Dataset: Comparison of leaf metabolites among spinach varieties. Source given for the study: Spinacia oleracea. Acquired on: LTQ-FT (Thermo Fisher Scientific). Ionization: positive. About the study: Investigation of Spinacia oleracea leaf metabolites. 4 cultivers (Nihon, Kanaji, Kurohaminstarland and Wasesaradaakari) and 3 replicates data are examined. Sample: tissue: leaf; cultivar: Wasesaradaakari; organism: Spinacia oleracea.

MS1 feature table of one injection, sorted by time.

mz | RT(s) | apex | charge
695.293 | 1496 | 2.0e4 | 1
706.258 | 1496 | 1.9e4 | -
371.650 | 1496 | 1.5e4 | -
376.031 | 1496 | 1.5e4 | -
1149.561 | 1496 | 1.4e4 | -
394.322 | 1496 | 1.1e4 | -
340.146 | 1496 | 9.1e3 | -
226.429 | 1496 | 5.4e3 | -
378.020 | 1496 | 4.4e3 | -
509.129 | 1500 | 1.8e4 | -
612.208 | 1501 | 1.8e4 | -
609.299 | 1503 | 8.4e3 | -
810.398 | 1504 | 1.4e4 | -
378.042 | 1504 | 1.3e4 | -
693.276 | 1509 | 2.0e4 | -
679.368 | 1509 | 1.5e4 | -
731.299 | 1509 | 9.9e3 | -
507.099 | 1510 | 2.9e4 | -
507.126 | 1510 | 1.2e4 | -
1043.229 | 1512 | 4.0e4 | -
266.232 | 1513 | 3.4e4 | -
142.097 | 1513 | 3.4e4 | -
235.177 | 1513 | 1.7e4 | -
268.557 | 1515 | 3.5e4 | -
235.179 | 1515 | 2.6e4 | -
224.185 | 1515 | 1.6e4 | -
770.265 | 1517 | 2.2e4 | -
1078.473 | 1517 | 1.6e4 | -
1495.709 | 1517 | 1.4e4 | -
189.018 | 1517 | 8.8e3 | -
1090.268 | 1519 | 3.0e4 | -
179.043 | 1519 | 2.6e4 | -
179.042 | 1519 | 2.2e4 | -
536.623 | 1519 | 2.0e4 | -
394.333 | 1519 | 1.3e4 | -
377.035 | 1519 | 5.2e3 | -
1145.397 | 1520 | 4.3e4 | 1
349.579 | 1520 | 2.3e4 | -
188.019 | 1523 | 9.0e3 | -
659.271 | 1528 | 2.7e4 | -
